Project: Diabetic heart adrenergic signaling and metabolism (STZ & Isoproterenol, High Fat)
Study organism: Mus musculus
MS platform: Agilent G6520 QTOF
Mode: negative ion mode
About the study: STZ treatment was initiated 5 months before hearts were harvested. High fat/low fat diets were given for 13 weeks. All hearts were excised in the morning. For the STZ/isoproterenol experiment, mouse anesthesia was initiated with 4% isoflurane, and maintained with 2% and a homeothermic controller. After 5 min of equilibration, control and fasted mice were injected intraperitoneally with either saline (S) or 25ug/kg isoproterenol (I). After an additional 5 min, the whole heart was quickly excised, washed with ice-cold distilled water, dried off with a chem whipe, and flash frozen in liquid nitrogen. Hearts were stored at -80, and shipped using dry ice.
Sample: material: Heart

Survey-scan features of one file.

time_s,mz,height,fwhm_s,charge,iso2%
612,228.933,3.1e3,37,-,-
614,116.967,4.4e3,88,-,-
617,294.905,2.2e3,28,-,-
620,188.940,9.1e3,49,-,-
620,286.895,2.7e3,33,-,-
622,233.047,1.8e3,30,-,-
625,325.030,2.1e3,47,1,-
632,294.904,1.9e3,13,-,-
640,180.927,3.0e3,33,-,-
641,437.088,1.3e4,10,1,-
642,459.070,1.9e3,12,1,-
648,194.907,1.8e3,11,-,-
670,176.986,1.9e3,7,-,-
690,249.039,2.6e3,107,-,-
693,163.025,2.9e3,17,-,-
724,325.028,4.0e3,207,-,-
724,327.027,2.1e3,54,1,-
729,247.043,6.1e3,232,-,-
729,274.054,3.4e3,193,1,-
731,345.091,3.6e3,178,-,-
734,197.809,2.1e3,190,-,-
742,249.039,2.4e3,115,-,-
745,470.257,1.9e3,159,-,-
752,461.277,2.0e3,39,-,-
766,195.049,2.3e3,8,-,-
783,327.025,2.2e3,62,-,-
788,461.273,2.2e3,13,-,-
825,288.911,3.6e3,89,-,-
829,210.933,3.3e3,118,-,-
835,208.936,6.6e3,108,-,-
837,233.926,2.8e3,79,-,-
840,286.913,7.0e3,85,-,-
841,232.926,1.5e4,99,-,-
843,234.923,3.4e3,80,-,-
850,706.066,3.0e3,14,1,-
851,619.996,3.9e3,15,1,-
851,598.013,3.6e3,13,1,-
852,684.084,4.1e3,13,1,11
852,993.657,3.7e3,8,2,-
852,328.046,3.5e3,12,-,-
852,736.034,2.6e3,14,1,50
853,540.056,6.6e5,12,1,4
853,662.103,6.5e4,12,1,7
853,562.037,4.9e4,14,1,5
853,720.061,2.1e4,14,1,44
853,576.032,4.0e3,14,-,-
853,426.024,3.5e3,12,1,-
853,346.059,1.9e3,8,-,-
854,578.014,7.8e3,14,1,13
854,408.013,5.4e3,12,1,-
855,272.958,2.8e3,12,-,-
858,194.909,4.9e3,370,-,-
864,274.054,2.3e3,237,-,-
865,274.051,2.1e3,11,-,-
900,581.369,2.0e3,147,-,-
907,390.256,1.9e3,49,-,-
917,447.276,2.5e3,321,-,-
919,275.222,1.9e3,28,-,-
932,325.025,3.7e3,260,1,-
940,581.369,1.8e3,205,1,-
941,194.912,3.9e3,10,-,-
946,489.280,3.1e3,108,-,-
947,503.278,2.3e3,266,-,-
956,196.905,2.1e3,102,-,-
957,345.091,2.7e3,209,1,-
958,435.285,1.8e3,40,-,-
964,390.255,2.2e3,178,-,-
972,449.292,2.7e3,277,-,-
977,364.891,2.2e3,105,-,-
977,198.956,1.9e3,126,-,-
980,463.277,2.2e3,113,-,-
981,434.299,2.5e3,279,-,-
982,473.282,1.8e3,72,-,-
995,807.991,1.8e3,569,-,-
1009,489.280,3.5e3,157,-,-
1010,487.285,5.3e3,282,-,-
1012,433.298,8.0e3,265,-,-
1024,488.286,1.9e3,91,-,-
1030,435.285,2.1e3,78,-,-
1036,196.905,2.3e3,92,-,-
1040,198.956,1.9e3,125,-,-
1041,408.284,2.5e3,195,-,-
1046,463.274,2.4e3,53,-,-
1047,234.924,5.3e3,257,-,-
1047,435.287,1.9e3,97,-,-
1054,461.273,5.5e3,228,1,-
1057,268.903,2.3e3,180,-,-
1068,407.282,8.2e3,226,-,-
1072,275.221,2.5e3,151,1,-
1076,463.272,2.4e3,44,-,-
1078,503.274,2.2e3,7,-,-
1078,173.959,1.9e3,161,-,-
1083,196.905,2.4e3,65,-,-
1084,154.949,9.4e3,261,-,-
1087,210.933,5.4e3,257,-,-
1089,208.936,1.1e4,258,-,-
1090,233.926,6.4e3,225,-,-
1093,288.911,7.5e3,240,-,-
1098,272.886,1.9e3,108,-,-
1100,232.926,3.7e4,230,-,-
